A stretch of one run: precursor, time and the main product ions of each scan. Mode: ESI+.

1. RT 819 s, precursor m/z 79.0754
61.011	33
62.019	8
63.998	100

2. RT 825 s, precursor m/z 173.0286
83.049	5
101.060	10
111.044	23
129.055	11
130.982	7
144.997	8
155.070	27
156.998	4
159.013	100
173.029	17

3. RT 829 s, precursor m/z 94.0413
53.039	2
55.018	1
66.046	14
92.058	1
94.041	100

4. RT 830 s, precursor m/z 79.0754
61.011	34
62.019	9
63.998	100

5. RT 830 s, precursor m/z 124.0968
56.050	66
57.033	34
59.930	33
104.071	74
106.065	44
106.075	100
107.086	39
109.052	34
109.967	62
110.060	33

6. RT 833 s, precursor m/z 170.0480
70.065	10
102.066	7
108.011	11
134.027	4
152.038	75
153.028	3
170.048	100

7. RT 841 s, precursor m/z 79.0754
61.011	36
62.019	9
63.998	100

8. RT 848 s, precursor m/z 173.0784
83.049	2
101.060	4
111.044	10
129.055	4
130.982	2
144.997	3
155.070	11
156.998	2
159.013	39
173.079	100

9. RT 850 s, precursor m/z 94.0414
51.918	1
53.039	3
66.046	13
92.058	2
94.041	100

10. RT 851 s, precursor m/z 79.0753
61.011	36
62.019	8
63.998	100

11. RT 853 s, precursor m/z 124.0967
53.913	30
56.050	74
82.073	43
83.060	36
96.044	49
96.855	33
104.071	34
106.065	37
106.075	100

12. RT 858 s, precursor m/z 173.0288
83.049	5
101.060	9
111.044	25
129.055	10
130.982	5
144.998	6
155.070	26
156.997	5
159.013	100
173.029	16

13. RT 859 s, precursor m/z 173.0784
83.049	2
101.060	4
111.044	10
129.055	4
130.982	2
144.997	2
155.070	12
156.997	2
159.013	35
173.079	100

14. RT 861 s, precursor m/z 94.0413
53.039	2
65.039	2
66.047	15
92.058	2
94.041	100

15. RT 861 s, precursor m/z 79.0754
61.011	35
62.019	8
63.998	100

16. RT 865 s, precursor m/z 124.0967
56.050	52
63.052	26
67.015	31
80.943	32
81.070	39
82.073	55
96.081	40
104.071	41
106.075	100

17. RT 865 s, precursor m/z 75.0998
57.034	1
57.053	3
58.029	13
70.032	1
75.100	100

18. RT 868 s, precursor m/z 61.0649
61.011	2
61.040	70
61.042	9
61.048	53
61.065	100
61.078	14
61.084	54

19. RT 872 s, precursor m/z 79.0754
61.011	37
62.019	8
63.998	100

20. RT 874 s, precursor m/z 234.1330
126.053	11
130.977	100
145.035	5
167.909	4
217.107	11

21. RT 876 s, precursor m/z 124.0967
56.050	100
59.930	83
59.967	37
68.889	35
81.070	46
82.073	63
85.910	43
96.089	45
104.071	87
106.075	80

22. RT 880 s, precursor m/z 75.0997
57.053	3
58.029	11
58.073	1
75.100	100

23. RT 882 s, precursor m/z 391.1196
149.023	16
196.064	100

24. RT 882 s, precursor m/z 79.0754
61.011	36
62.019	8
63.998	100

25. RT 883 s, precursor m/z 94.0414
53.039	2
66.047	15
92.058	3
94.041	100

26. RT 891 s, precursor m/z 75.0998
57.034	1
57.053	3
58.029	11
75.100	100

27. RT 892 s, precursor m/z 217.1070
83.086	2
89.060	4
101.060	3
111.044	14
125.096	3
129.055	5
155.070	38
173.081	27
199.096	3
217.105	100

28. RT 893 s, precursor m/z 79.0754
61.011	35
62.019	8
63.998	100

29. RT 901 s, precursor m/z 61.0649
55.914	1
61.065	100

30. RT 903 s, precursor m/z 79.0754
61.011	34
62.019	8
62.990	4
63.998	100

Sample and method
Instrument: Q Exactive HF
Run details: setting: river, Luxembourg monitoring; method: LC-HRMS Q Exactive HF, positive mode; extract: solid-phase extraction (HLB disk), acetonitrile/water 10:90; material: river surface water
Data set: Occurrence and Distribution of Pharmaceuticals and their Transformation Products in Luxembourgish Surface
